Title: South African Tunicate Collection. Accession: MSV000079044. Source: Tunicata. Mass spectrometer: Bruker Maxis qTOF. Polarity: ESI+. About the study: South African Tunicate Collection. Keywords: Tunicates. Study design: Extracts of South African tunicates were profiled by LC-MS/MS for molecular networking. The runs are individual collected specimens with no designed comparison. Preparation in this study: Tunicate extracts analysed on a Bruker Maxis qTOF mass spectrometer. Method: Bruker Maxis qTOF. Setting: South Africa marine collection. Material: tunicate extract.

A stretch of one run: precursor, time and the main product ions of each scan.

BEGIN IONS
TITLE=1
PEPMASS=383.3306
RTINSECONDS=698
175.120 6
203.173 6
381.124 8
381.298 10
383.331 100
END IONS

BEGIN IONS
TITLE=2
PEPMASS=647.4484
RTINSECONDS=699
165.055 5
179.106 5
193.052 9
195.067 5
211.060 18
213.077 5
303.155 6
363.179 11
423.201 15
425.206 6
474.298 4
475.305 10
476.307 6
477.313 7
535.322 31
536.326 10
537.327 10
587.426 8
588.432 4
589.446 9
645.497 5
647.450 100
END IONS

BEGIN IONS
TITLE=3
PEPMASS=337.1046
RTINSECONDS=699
335.125 6
335.222 6
335.306 10
337.105 100
END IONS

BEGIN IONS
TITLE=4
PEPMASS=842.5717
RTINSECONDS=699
251.176 6
273.156 6
300.159 12
310.151 6
318.171 13
319.166 8
328.154 12
346.163 12
347.168 12
364.173 7
365.180 7
532.339 6
587.358 6
610.419 6
670.428 14
722.543 9
782.544 19
785.565 6
839.486 8
839.599 7
840.626 7
842.571 100
END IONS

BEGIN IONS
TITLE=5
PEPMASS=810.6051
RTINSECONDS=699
132.102 5
153.057 5
182.188 4
184.071 7
295.120 4
366.231 5
381.253 3
431.332 3
434.325 5
506.214 5
744.444 6
747.506 4
752.545 4
766.154 5
778.340 5
807.568 3
808.542 5
808.691 4
810.606 100
END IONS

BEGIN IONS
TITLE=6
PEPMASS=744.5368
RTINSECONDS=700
187.077 7
205.086 8
233.082 9
251.093 36
262.145 11
269.103 32
280.155 6
290.138 12
308.150 11
463.230 5
515.337 6
572.395 11
575.356 11
632.413 8
633.415 5
635.375 5
684.517 13
685.518 6
687.483 16
688.487 7
742.526 13
744.539 100
END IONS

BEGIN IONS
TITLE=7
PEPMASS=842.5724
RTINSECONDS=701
272.164 4
273.144 3
282.147 4
300.163 8
310.144 3
318.174 8
328.154 6
346.168 23
347.169 8
364.177 11
365.193 4
498.293 3
558.300 3
610.407 3
611.409 3
670.423 6
730.453 6
782.557 9
783.562 9
784.579 4
839.621 6
842.574 100
END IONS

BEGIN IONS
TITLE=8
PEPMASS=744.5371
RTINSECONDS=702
205.087 15
223.099 8
233.081 9
244.134 5
251.094 62
252.096 9
262.145 4
269.104 8
308.152 8
460.267 4
463.234 5
489.322 5
572.396 11
573.397 3
630.396 4
632.413 12
633.417 5
635.381 5
684.521 16
687.487 10
742.529 14
744.543 100
END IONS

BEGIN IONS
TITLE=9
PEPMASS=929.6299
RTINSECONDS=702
283.203 7
286.153 6
308.165 8
326.174 9
333.160 6
336.161 9
372.186 9
390.200 8
391.196 10
408.198 8
451.250 11
521.318 7
748.536 7
756.443 7
757.478 7
808.581 7
810.618 7
817.486 12
868.593 17
869.630 13
870.634 13
929.639 100
END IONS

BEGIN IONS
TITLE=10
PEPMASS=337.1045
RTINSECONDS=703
115.079 7
335.179 14
335.251 8
337.106 100
END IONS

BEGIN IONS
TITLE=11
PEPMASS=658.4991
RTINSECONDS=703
151.076 14
179.072 22
197.080 16
207.065 22
225.077 100
226.080 7
377.195 22
419.205 8
432.237 16
437.215 43
438.224 10
467.338 12
468.333 13
489.319 19
544.362 17
545.367 7
546.380 22
549.343 95
550.346 21
601.446 31
656.487 38
658.504 53
END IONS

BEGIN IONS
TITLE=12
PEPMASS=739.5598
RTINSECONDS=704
184.073 22
188.144 19
209.203 18
251.092 23
290.140 24
308.148 54
391.287 22
449.240 18
463.310 22
486.359 19
518.276 22
553.376 32
572.405 25
575.430 42
575.496 22
576.435 28
628.437 21
632.410 23
682.497 25
736.651 20
737.508 46
739.564 100
END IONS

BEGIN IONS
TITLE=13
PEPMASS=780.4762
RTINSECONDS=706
146.118 9
147.117 5
184.074 7
207.068 6
320.156 6
321.145 7
344.138 7
386.062 4
400.195 4
434.181 6
456.269 12
462.192 8
463.181 4
490.255 7
734.488 5
777.481 4
777.562 12
778.082 6
778.428 4
778.567 12
778.637 5
780.476 100
END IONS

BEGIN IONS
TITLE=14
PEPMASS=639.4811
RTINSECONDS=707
133.065 17
150.089 12
151.074 12
161.059 47
179.070 16
189.057 9
197.084 11
207.067 28
208.071 9
225.076 100
243.086 33
244.091 9
264.124 19
265.123 11
282.131 14
283.137 9
337.205 14
355.210 54
356.216 16
467.334 29
468.337 10
637.636 19
END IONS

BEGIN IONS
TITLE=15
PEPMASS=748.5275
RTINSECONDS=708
132.065 12
228.085 8
233.079 11
246.147 10
251.091 16
256.135 8
269.100 9
320.148 25
424.264 10
450.282 8
554.404 15
555.410 10
576.385 9
666.528 12
667.536 9
688.514 24
689.508 10
709.380 9
710.385 10
744.521 8
745.550 10
748.528 100
END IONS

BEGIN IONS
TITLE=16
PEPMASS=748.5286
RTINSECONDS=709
132.064 18
182.084 13
228.086 13
228.142 11
233.081 18
251.091 10
274.145 12
320.150 21
424.271 12
443.285 10
450.290 9
562.407 10
576.380 20
666.523 13
668.534 8
688.511 46
689.510 20
709.378 21
710.374 14
744.543 11
745.539 11
748.529 100
END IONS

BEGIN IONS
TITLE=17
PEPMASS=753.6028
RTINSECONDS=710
132.066 28
246.149 18
256.133 41
274.145 58
275.152 25
284.122 16
302.138 27
320.151 69
321.153 22
338.162 14
472.268 34
501.321 24
532.284 21
584.394 61
585.396 24
644.415 44
696.517 100
697.522 27
698.539 14
709.396 14
750.650 16
753.605 22
END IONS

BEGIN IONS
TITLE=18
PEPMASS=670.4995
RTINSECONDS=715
334.127 4
391.201 5
428.249 5
446.251 19
447.254 6
558.374 35
559.376 8
629.357 6
668.579 10
670.500 100
END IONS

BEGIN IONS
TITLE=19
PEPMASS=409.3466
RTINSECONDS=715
138.955 8
157.099 9
163.111 9
172.127 8
173.095 9
183.117 10
197.134 6
198.134 13
199.148 6
214.140 6
227.148 8
229.155 7
241.156 7
251.188 8
253.161 6
407.326 13
409.348 100
END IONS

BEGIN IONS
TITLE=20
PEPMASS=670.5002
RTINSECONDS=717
122.106 2
316.115 2
317.122 1
334.129 4
428.245 1
429.241 1
445.298 1
446.251 16
447.255 5
448.260 1
558.378 26
558.487 1
559.379 12
559.507 1
560.381 6
668.601 2
670.503 100
END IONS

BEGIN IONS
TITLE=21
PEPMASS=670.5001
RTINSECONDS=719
108.080 2
116.110 2
122.097 4
124.125 2
221.081 1
239.090 3
262.180 2
276.124 2
296.137 2
334.128 5
428.234 2
430.242 2
446.248 19
447.253 7
448.264 1
558.377 33
559.378 10
560.388 2
561.374 2
615.448 2
667.483 2
670.499 100
END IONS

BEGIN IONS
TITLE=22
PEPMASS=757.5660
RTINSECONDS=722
99.044 6
132.071 5
143.084 5
176.145 5
200.147 5
225.041 6
274.147 6
285.060 7
431.254 15
432.235 10
433.239 7
478.688 6
515.381 26
516.381 6
544.355 5
561.363 6
561.402 6
645.444 10
646.446 11
692.570 5
755.511 14
757.571 100
END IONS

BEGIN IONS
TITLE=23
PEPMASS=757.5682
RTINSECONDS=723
134.073 5
262.105 5
281.050 6
282.097 5
285.016 5
301.872 5
355.073 9
371.103 7
382.705 6
431.260 12
432.237 15
515.315 7
515.382 19
516.381 6
526.353 5
543.383 5
544.372 13
645.442 17
691.516 5
753.610 5
754.872 5
757.576 100
END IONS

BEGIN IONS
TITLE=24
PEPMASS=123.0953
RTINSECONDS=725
98.882 23
103.956 15
105.955 26
106.067 89
107.074 87
108.071 20
109.893 23
123.092 100
END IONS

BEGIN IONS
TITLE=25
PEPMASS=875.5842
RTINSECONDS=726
231.098 12
249.110 9
259.100 15
277.110 15
305.101 29
323.113 67
333.165 7
362.159 16
380.176 9
591.320 8
700.494 11
703.439 14
760.497 9
760.629 9
764.464 11
812.604 29
815.565 22
817.570 8
819.559 10
872.623 69
873.623 66
875.589 100
END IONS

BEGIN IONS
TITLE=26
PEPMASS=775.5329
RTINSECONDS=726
147.990 5
166.097 5
221.083 10
247.063 4
267.088 10
268.088 7
285.097 6
333.201 5
477.199 6
573.467 6
589.341 4
590.369 7
605.405 6
614.573 9
663.409 12
664.402 7
717.504 4
717.543 8
718.522 4
773.523 5
773.579 5
775.537 100
END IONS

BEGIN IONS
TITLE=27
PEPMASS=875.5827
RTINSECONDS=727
277.114 6
305.106 24
306.113 10
316.152 6
323.114 39
324.116 22
374.207 6
381.180 6
445.256 11
700.487 8
701.492 6
703.440 11
760.488 9
764.468 7
812.602 9
813.612 8
815.571 15
816.566 15
817.581 7
872.627 56
873.627 35
875.588 100
END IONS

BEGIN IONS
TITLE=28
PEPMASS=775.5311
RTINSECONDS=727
177.071 8
184.074 9
185.139 7
221.084 29
267.088 28
285.099 5
286.096 8
519.326 8
551.275 5
552.289 7
554.305 5
596.570 6
603.388 11
614.579 11
614.670 5
615.574 6
663.411 11
715.502 6
717.540 16
719.458 9
773.559 6
775.533 100
END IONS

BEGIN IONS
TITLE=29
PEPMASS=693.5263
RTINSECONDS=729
89.064 7
99.043 8
122.094 6
164.917 5
185.083 8
257.833 7
337.113 6
352.353 5
411.272 19
578.353 5
651.469 5
690.524 5
691.419 5
691.474 8
691.631 5
693.531 100
END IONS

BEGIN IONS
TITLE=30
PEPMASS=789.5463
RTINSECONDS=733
123.131 4
184.077 4
195.098 5
251.101 5
279.084 13
505.272 7
507.290 4
509.312 4
547.297 4
548.399 4
617.403 4
618.417 4
674.452 4
675.452 4
677.423 15
678.450 7
730.521 4
786.162 4
786.589 17
787.446 4
787.586 21
789.549 100
END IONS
